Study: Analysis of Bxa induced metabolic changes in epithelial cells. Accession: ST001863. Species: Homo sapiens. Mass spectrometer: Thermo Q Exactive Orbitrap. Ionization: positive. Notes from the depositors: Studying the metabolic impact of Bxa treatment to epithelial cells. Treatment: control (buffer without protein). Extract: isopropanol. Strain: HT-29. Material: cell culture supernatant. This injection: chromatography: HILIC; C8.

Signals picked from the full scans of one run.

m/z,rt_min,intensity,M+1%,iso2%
149.060,6.81,5.2e4,-,-
756.553,6.81,3.0e4,49,-
278.038,6.81,5.3e4,-,-
564.359,6.81,4.1e4,29,-
406.132,6.81,2.8e4,-,-
436.122,6.81,1.9e4,-,-
706.538,6.82,8.4e4,44,13
534.192,6.82,4.2e4,29,-
369.113,6.82,2.2e4,-,-
391.095,6.82,1.9e4,-,-
166.081,6.82,8.0e4,-,-
128.131,6.83,1.9e5,-,-
173.130,6.83,1.1e5,-,-
146.117,6.83,2.8e4,-,-
107.049,6.84,9.1e4,7,-
175.140,6.85,1.8e5,-,-
371.327,6.85,7.7e4,21,-
652.160,6.85,5.4e4,24,-
578.155,6.85,3.4e4,-,-
393.309,6.85,3.3e4,22,-
642.131,6.85,2.9e4,27,35
692.559,6.85,2.2e4,43,-
173.453,6.85,2.1e4,-,-
571.138,6.85,2.0e4,-,-
455.070,6.85,1.9e4,35,40
229.097,6.85,1.4e5,12,-
771.233,6.85,1.1e5,39,10
91.054,6.85,4.6e4,7,-
167.084,6.85,4.5e4,18,-
227.079,6.85,2.8e4,-,-
166.753,6.85,2.3e4,-,-
165.423,6.85,2.3e4,-,-
93.070,6.85,2.0e4,-,-
562.190,6.86,7.4e4,30,-
365.106,6.86,4.9e4,16,-
677.702,6.86,4.1e4,72,-
127.125,6.86,1.3e5,-,-
592.223,6.86,5.7e4,31,-
776.580,6.86,3.9e4,54,-
556.173,6.86,2.8e4,39,-
198.974,6.86,2.4e4,-,-
196.118,6.86,2.3e4,-,-
109.092,6.86,2.3e4,-,-
386.036,6.86,2.2e4,-,-
353.148,6.86,2.0e4,-,-
173.453,6.86,1.9e4,-,-
218.100,6.87,1.0e5,8,-
405.162,6.87,7.7e4,19,-
473.149,6.87,2.5e4,-,-
779.283,6.87,2.1e4,52,-
165.055,6.89,4.6e4,-,-
600.167,6.90,1.9e4,37,-
413.106,6.90,1.3e5,20,-
481.094,6.90,5.8e4,23,-
362.020,6.91,3.3e4,-,-
616.162,6.91,2.8e4,29,-
102.128,6.91,9.7e4,-,-
101.071,6.91,4.0e4,-,-
112.087,6.91,2.6e4,-,-
182.075,6.91,2.1e4,-,-
314.181,6.91,1.9e4,-,-
138.128,6.93,1.1e5,8,-
481.176,6.93,3.8e4,20,-
130.097,6.93,1.4e5,5,-
250.165,6.93,3.0e4,14,-
91.054,6.94,7.0e4,8,-
318.191,6.94,4.7e4,16,-
406.132,6.94,4.1e4,-,-
183.078,6.94,3.3e4,11,-
167.090,6.95,1.2e5,-,-
610.175,6.95,7.1e4,34,-
95.049,6.95,4.8e4,-,-
385.137,6.95,3.8e4,17,-
121.065,6.95,2.6e4,-,-
220.037,6.95,2.0e4,-,-
690.116,6.96,2.5e4,26,-
158.154,6.97,2.3e4,-,-
130.086,6.97,2.2e4,-,-
497.089,6.99,1.4e5,19,4
170.087,6.99,2.4e4,-,-
700.145,6.99,1.9e4,37,-
170.077,6.99,5.0e4,-,-
153.074,6.99,5.0e4,-,-
262.180,6.99,3.8e4,17,-
413.106,6.99,2.8e4,25,-
565.076,6.99,2.0e4,-,-
124.087,7.00,1.7e5,5,-
294.033,7.00,6.6e4,11,-
174.149,7.00,3.6e4,-,-
157.097,7.00,2.8e4,-,-
481.094,7.00,2.3e4,27,-
343.296,7.01,1.5e5,19,-
362.020,7.01,9.0e4,14,-
134.060,7.01,8.0e4,9,-
118.086,7.01,5.2e4,-,-
317.325,7.01,2.9e4,-,-
150.128,7.01,9.5e4,-,-
330.301,7.01,3.7e4,16,-
146.081,7.01,2.5e4,-,-
74.096,7.02,1.7e5,5,-
351.991,7.02,2.1e4,-,-
316.321,7.02,1.6e5,-,-
102.128,7.02,1.2e5,5,-
203.081,7.02,1.2e5,-,-
144.982,7.02,8.5e4,-,-
296.046,7.02,7.2e4,5,-
608.386,7.02,5.7e4,-,-
250.178,7.02,3.3e4,-,-
158.964,7.02,2.5e4,-,-
130.159,7.02,2.4e4,-,-
430.008,7.02,2.4e4,-,-
167.154,7.02,2.0e4,-,-
226.952,7.03,1.1e5,-,-
289.293,7.03,8.1e4,10,-
146.980,7.03,4.0e4,-,-
346.025,7.03,2.7e4,-,-
221.092,7.03,2.4e4,-,-
134.060,7.03,7.4e4,-,-
172.085,7.03,4.5e4,-,-
172.088,7.03,2.7e4,-,-
150.128,7.04,1.4e5,11,-
158.027,7.04,7.0e4,8,-
111.055,7.04,3.4e4,-,-
197.103,7.05,3.1e4,-,-
379.122,7.05,2.9e4,25,-
165.113,7.05,2.3e4,-,-
210.050,7.05,8.7e4,-,-
447.110,7.06,2.1e4,-,-
465.118,7.06,6.6e4,-,-
476.093,7.06,2.8e4,23,-
533.105,7.06,2.4e4,21,-
454.111,7.07,1.2e5,20,8
244.053,7.07,7.0e4,8,-
550.207,7.07,4.2e4,-,-
618.194,7.07,2.7e4,27,-
367.122,7.09,5.6e4,13,-
87.093,7.09,2.1e4,-,-
482.219,7.10,2.8e4,23,-
329.143,7.10,1.7e5,14,-
397.130,7.10,6.3e4,18,-
133.099,7.10,3.9e4,-,-
154.084,7.10,2.2e4,-,-
203.053,7.11,2.7e4,-,-
205.068,7.11,2.3e4,-,-
799.669,7.12,1.0e5,-,-
797.653,7.12,1.9e4,56,-
120.081,7.13,1.4e5,-,-
132.098,7.13,5.3e4,-,-
192.159,7.13,4.9e4,10,-
483.074,7.14,3.5e4,16,-
568.163,7.14,2.5e4,-,-
773.654,7.14,5.7e4,48,11
783.637,7.14,3.4e4,56,-
302.196,7.14,2.0e4,22,-
134.060,7.15,2.5e4,-,-
102.128,7.15,5.8e4,-,-
74.096,7.16,1.8e5,4,-
262.010,7.17,1.2e5,-,-
759.638,7.17,1.2e5,46,10
102.055,7.17,8.3e4,5,10
604.076,7.17,6.8e4,22,15
501.031,7.17,4.7e4,16,-
781.620,7.17,3.0e4,40,-
672.064,7.17,2.1e4,-,-
530.072,7.17,2.0e4,-,-
148.043,7.17,1.9e4,-,-
433.043,7.17,1.8e5,11,8
134.035,7.17,1.3e5,8,5
536.089,7.17,6.8e4,17,14
168.096,7.17,6.5e4,-,-
151.058,7.17,5.2e4,-,-
757.622,7.17,4.5e4,46,-
707.122,7.17,2.8e4,30,20
775.109,7.17,2.1e4,32,-
87.026,7.18,4.2e4,-,-
319.969,7.18,1.9e4,-,-
134.031,7.18,1.9e4,-,-
329.997,7.18,1.8e5,7,-
586.120,7.20,3.2e4,25,-
347.099,7.20,1.2e5,12,4
415.087,7.20,6.1e4,15,-
518.132,7.21,2.5e4,-,-
500.176,7.22,2.9e4,28,-
133.099,7.22,4.5e4,-,-
652.412,7.22,2.0e4,39,-
156.077,7.23,7.4e4,6,-
80.049,7.23,3.3e4,-,-
568.163,7.23,3.2e4,19,-
329.143,7.23,1.7e5,13,-
482.219,7.23,2.7e4,18,-
753.588,7.24,7.9e4,51,11
550.207,7.25,4.4e4,-,-
727.573,7.25,3.3e4,46,-
751.573,7.25,3.1e4,56,-
705.591,7.25,9.3e4,49,11
244.053,7.25,7.6e4,11,-
177.069,7.25,4.4e4,8,11
170.092,7.25,2.1e4,-,-
729.591,7.26,1.4e5,48,-
465.118,7.26,6.5e4,19,-
196.170,7.26,1.6e5,-,-
199.044,7.26,6.1e4,-,-
472.121,7.26,3.9e4,17,16
618.194,7.26,2.7e4,27,-
442.090,7.26,2.4e4,-,-
221.026,7.27,8.0e4,-,-
717.591,7.27,8.0e4,43,9
289.013,7.27,3.8e4,-,-
192.159,7.27,3.2e4,-,-
490.132,7.28,4.4e4,20,10
167.090,7.28,2.1e4,-,-
177.062,7.28,2.5e4,-,-
196.170,7.29,1.9e5,-,-
146.092,7.29,7.4e4,6,-
146.980,7.29,2.7e4,-,-
134.117,7.29,2.3e4,-,-
739.573,7.29,2.1e4,54,-
74.096,7.29,1.3e5,-,-
161.092,7.29,7.3e4,-,-
144.982,7.29,5.4e4,-,-
144.065,7.29,5.0e4,-,-
134.060,7.29,3.2e4,-,-
114.066,7.29,2.2e4,-,-
102.128,7.30,7.8e4,-,-
78.175,7.30,4.9e4,-,-
118.086,7.30,4.9e4,-,-
165.113,7.30,4.0e4,10,-
78.175,7.30,3.3e4,-,-
130.159,7.30,1.9e4,-,-
78.286,7.30,1.9e4,-,-
397.130,7.30,1.1e5,-,-
726.059,7.30,1.0e5,13,-
316.321,7.30,8.8e4,19,-
759.551,7.30,4.7e4,62,-
533.105,7.30,3.7e4,20,-
601.093,7.30,3.5e4,17,-
527.350,7.30,3.2e4,64,-
482.220,7.30,3.0e4,-,-
80.617,7.30,2.6e4,-,-
262.180,7.30,2.4e4,-,-
794.046,7.30,2.1e4,-,-
686.182,7.30,2.1e4,-,-
671.876,7.30,2.0e4,-,-
80.618,7.30,1.9e4,-,-
448.016,7.31,1.2e5,11,-
516.003,7.31,9.4e4,11,-
183.074,7.31,7.4e4,6,-
583.991,7.31,5.5e4,17,-
651.978,7.31,3.7e4,17,-
719.966,7.31,3.3e4,-,-
787.953,7.31,2.4e4,-,-
380.028,7.32,8.4e4,10,-
258.109,7.32,2.7e4,-,-
124.087,7.32,2.0e4,-,-
167.154,7.32,1.9e4,-,-
181.108,7.32,4.7e4,-,-
689.560,7.32,4.0e4,49,-
402.234,7.32,2.1e4,-,-
330.301,7.32,2.1e4,-,-
407.189,7.33,2.0e4,-,-
723.542,7.33,1.3e5,47,-
711.542,7.33,5.6e4,44,9
791.529,7.33,3.5e4,50,-
158.960,7.35,4.6e4,-,-
70.542,7.36,7.5e4,-,-
270.978,7.36,9.7e4,7,-
216.923,7.36,3.8e4,-,-
406.953,7.36,2.5e4,-,-
173.453,7.36,2.4e4,-,-
540.890,7.36,2.2e4,-,-
226.742,7.37,2.3e4,-,-
185.115,7.37,1.7e5,8,-
236.072,7.37,1.1e5,13,-
737.359,7.38,1.6e5,10,-
703.366,7.38,1.2e5,-,-
669.372,7.38,9.0e4,12,-
93.204,7.38,2.2e4,-,-
771.353,7.38,1.4e5,12,-
70.542,7.38,7.9e4,-,-
70.542,7.38,6.9e4,-,-
78.096,7.38,6.5e4,-,-
600.883,7.38,5.9e4,-,-
78.096,7.38,5.0e4,-,-
85.650,7.38,4.5e4,-,-
85.651,7.38,3.5e4,-,-
635.378,7.38,3.0e4,-,-
226.743,7.38,2.2e4,-,-
697.526,7.38,2.1e4,44,-
135.003,7.39,7.3e4,-,-
228.018,7.39,2.4e4,-,-
225.892,7.39,2.3e4,-,-
474.940,7.39,2.2e4,-,-
173.454,7.40,2.0e4,-,-
158.967,7.40,4.0e4,-,-
227.160,7.41,2.4e4,-,-
472.902,7.41,2.1e4,-,-
498.882,7.41,3.6e4,-,-
226.946,7.42,1.6e5,-,-
430.898,7.42,4.5e4,-,-
102.128,7.43,8.8e4,-,-
232.115,7.44,1.9e4,-,-
152.071,7.45,9.1e4,-,-
192.063,7.45,3.7e4,-,-
250.178,7.45,4.1e4,14,-
102.128,7.46,1.9e5,5,-
226.946,7.46,7.0e4,-,-
74.096,7.47,7.6e4,-,-
172.094,7.47,5.8e4,8,-
377.080,7.47,4.2e4,14,-
289.090,7.47,3.0e4,11,-
445.067,7.47,2.5e4,-,-
165.113,7.47,2.5e4,-,-
451.216,7.47,2.4e4,-,-
446.260,7.47,2.2e4,-,-
284.134,7.47,2.2e4,-,-
152.071,7.47,1.0e5,8,-
333.116,7.47,9.4e4,13,11
328.161,7.47,9.2e4,13,-
355.098,7.47,3.6e4,13,-
202.180,7.47,2.9e4,14,-
421.106,7.48,1.5e5,15,-
377.142,7.48,1.4e5,14,-
196.170,7.48,1.4e5,-,-
673.002,7.48,5.0e4,35,-
261.145,7.48,3.5e4,12,-
490.286,7.48,3.2e4,21,-
740.989,7.48,3.1e4,27,-
495.242,7.48,2.8e4,29,-
262.180,7.48,2.0e4,-,-
537.027,7.48,1.7e5,19,4
489.094,7.48,1.7e5,17,-
372.187,7.48,1.3e5,16,-
605.015,7.48,9.8e4,25,-
399.124,7.48,6.9e4,15,-
557.081,7.48,3.8e4,18,-
283.127,7.48,2.0e4,-,-
421.169,7.49,1.2e5,17,-
465.132,7.49,6.8e4,15,-
401.052,7.49,5.7e4,20,-
533.120,7.49,5.0e4,18,-
274.201,7.49,2.8e4,-,-
539.268,7.49,2.2e4,-,-
198.185,7.49,1.8e5,-,-
329.146,7.49,1.5e5,13,-
416.213,7.49,1.3e5,17,-
174.124,7.49,1.2e5,7,-
441.097,7.49,5.1e4,-,-
443.151,7.49,5.0e4,21,-
534.313,7.49,3.2e4,32,-
509.085,7.49,3.0e4,-,-
176.066,7.50,1.4e5,-,-
351.128,7.50,1.4e5,12,-
254.111,7.50,1.1e5,8,-
373.110,7.50,7.6e4,18,-
465.195,7.50,6.9e4,21,-
608.101,7.50,4.0e4,30,-
676.088,7.50,3.5e4,27,-
487.177,7.50,2.3e4,-,-
569.975,7.51,1.7e5,16,4
637.962,7.51,1.3e5,14,4
460.239,7.51,8.2e4,22,-
705.950,7.51,7.4e4,15,-
773.937,7.51,5.5e4,20,-
540.113,7.51,2.7e4,18,-
777.023,7.51,4.1e4,19,-
141.066,7.51,2.5e4,-,-
232.129,7.51,2.1e4,-,-
641.049,7.52,1.2e5,17,-
80.131,7.52,8.7e4,-,-
709.036,7.52,6.8e4,17,-
780.109,7.52,5.0e4,25,-
679.671,7.52,4.3e4,64,-
611.684,7.52,3.3e4,-,-
504.266,7.52,1.9e4,-,-
647.221,7.53,1.1e5,28,5
747.659,7.53,1.9e4,59,-
715.208,7.53,1.6e5,23,5
440.173,7.53,9.7e4,15,-
712.122,7.53,9.6e4,22,5
645.678,7.53,4.6e4,58,-
681.214,7.53,4.5e4,57,-
786.281,7.53,4.3e4,25,-
749.202,7.53,3.4e4,61,-
579.233,7.53,2.6e4,26,-
715.710,7.53,2.5e4,-,-
678.128,7.53,2.4e4,-,-
124.100,7.53,1.9e4,-,-
783.195,7.54,8.4e4,25,7
713.665,7.54,3.1e4,51,-
750.745,7.54,3.0e4,50,-
784.738,7.54,2.7e4,25,-
610.141,7.54,1.9e4,49,-
309.162,7.55,7.2e4,-,-
716.751,7.55,1.9e4,-,-
652.185,7.55,2.6e4,25,-
723.258,7.55,2.3e4,26,-
166.086,7.56,6.6e4,-,-
445.137,7.56,4.9e4,17,-
377.149,7.56,4.5e4,15,-
238.088,7.56,3.6e4,-,-
